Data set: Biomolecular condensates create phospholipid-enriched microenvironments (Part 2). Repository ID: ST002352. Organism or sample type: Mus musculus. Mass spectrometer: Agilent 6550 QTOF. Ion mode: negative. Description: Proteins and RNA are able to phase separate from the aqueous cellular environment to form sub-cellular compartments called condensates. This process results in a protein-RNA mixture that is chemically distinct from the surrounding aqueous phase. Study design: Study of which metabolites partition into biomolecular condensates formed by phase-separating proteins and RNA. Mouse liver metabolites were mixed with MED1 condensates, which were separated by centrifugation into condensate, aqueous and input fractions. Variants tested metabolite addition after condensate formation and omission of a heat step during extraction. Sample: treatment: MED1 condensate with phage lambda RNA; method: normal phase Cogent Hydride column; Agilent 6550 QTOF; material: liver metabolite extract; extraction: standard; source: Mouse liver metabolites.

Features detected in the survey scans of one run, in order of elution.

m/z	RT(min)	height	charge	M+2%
239.096	0.87	2.7e4	-	-
397.078	0.89	4.2e4	-	-
216.968	0.89	2.2e4	-	-
690.009	0.91	2.1e4	-	-
591.338	0.91	2.1e4	-	-
609.328	0.92	4.3e4	-	-
152.988	0.92	2.4e4	-	-
236.097	0.92	2.3e4	-	-
679.406	0.92	1.8e4	-	-
675.316	0.94	1.9e4	-	-
212.981	0.95	4.4e4	-	-
412.117	0.95	2.9e4	-	-
983.001	0.95	2.3e4	-	-
426.132	0.95	2.3e4	-	-
124.986	0.97	3.5e4	-	-
427.180	0.97	3.0e4	-	-
245.987	0.97	2.4e4	-	-
197.049	0.97	2.1e4	-	-
741.025	0.97	1.4e4	-	-
837.031	0.97	1.3e4	-	-
159.920	0.99	3.4e4	-	-
146.988	0.99	2.2e4	-	-
199.008	0.99	2.0e4	-	-
631.017	0.99	1.9e4	-	-
211.028	0.99	1.9e4	-	-
649.017	0.99	1.8e4	-	-
681.019	0.99	1.7e4	-	-
591.012	0.99	1.7e4	-	-
585.012	0.99	1.6e4	-	-
745.025	0.99	1.5e4	-	-
667.024	0.99	1.5e4	-	-
547.013	0.99	1.5e4	-	-
719.022	0.99	1.5e4	-	-
715.025	0.99	1.5e4	-	-
679.021	0.99	1.4e4	-	-
787.027	0.99	1.4e4	-	-
781.025	0.99	1.4e4	-	-
783.026	0.99	1.4e4	-	-
268.992	1.00	4.2e4	-	-
169.018	1.00	3.7e4	-	-
230.989	1.00	3.5e4	-	-
358.998	1.00	3.2e4	-	-
408.996	1.00	3.1e4	-	-
441.003	1.00	2.7e4	-	-
499.012	1.00	2.6e4	-	-
467.007	1.00	2.6e4	-	-
549.011	1.00	2.6e4	-	-
458.998	1.00	2.5e4	-	-
531.014	1.00	2.4e4	-	-
163.915	1.00	2.4e4	-	-
180.034	1.00	2.3e4	-	-
426.993	1.00	2.3e4	-	-
481.013	1.00	2.3e4	-	-
517.005	1.00	2.3e4	-	-
449.011	1.00	2.2e4	-	-
485.000	1.00	2.2e4	-	-
605.015	1.00	2.2e4	-	-
185.027	1.00	2.1e4	-	-
613.018	1.00	2.1e4	1	70
523.008	1.00	2.1e4	-	-
452.998	1.00	2.0e4	-	-
581.015	1.00	2.0e4	1	72
505.011	1.00	2.0e4	-	-
473.008	1.00	2.0e4	-	-
567.006	1.00	2.0e4	-	-
595.019	1.00	2.0e4	-	-
563.015	1.00	2.0e4	-	-
537.014	1.00	1.9e4	-	-
573.012	1.00	1.9e4	-	-
555.013	1.00	1.9e4	-	-
663.019	1.00	1.9e4	-	-
351.185	1.00	1.9e4	-	-
637.019	1.00	1.9e4	-	-
541.007	1.00	1.9e4	-	-
599.014	1.00	1.9e4	-	-
511.013	1.00	1.8e4	-	-
509.007	1.00	1.8e4	-	-
304.996	1.00	1.8e4	-	-
162.939	1.00	1.8e4	-	-
623.014	1.00	1.8e4	-	-
655.019	1.00	1.8e4	-	-
685.019	1.00	1.8e4	-	-
587.015	1.00	1.8e4	-	-
561.015	1.00	1.7e4	-	-
691.021	1.00	1.7e4	1	85
601.018	1.00	1.7e4	-	-
695.022	1.00	1.7e4	-	-
487.012	1.00	1.7e4	-	-
419.008	1.00	1.7e4	-	-
643.019	1.00	1.7e4	-	-
292.991	1.00	1.7e4	-	-
575.019	1.00	1.7e4	-	-
387.007	1.00	1.7e4	-	-
593.018	1.00	1.7e4	-	-
529.013	1.00	1.7e4	-	-
645.020	1.00	1.6e4	-	-
677.023	1.00	1.6e4	-	-
629.018	1.00	1.6e4	-	-
683.022	1.00	1.6e4	-	-
713.022	1.00	1.6e4	-	-
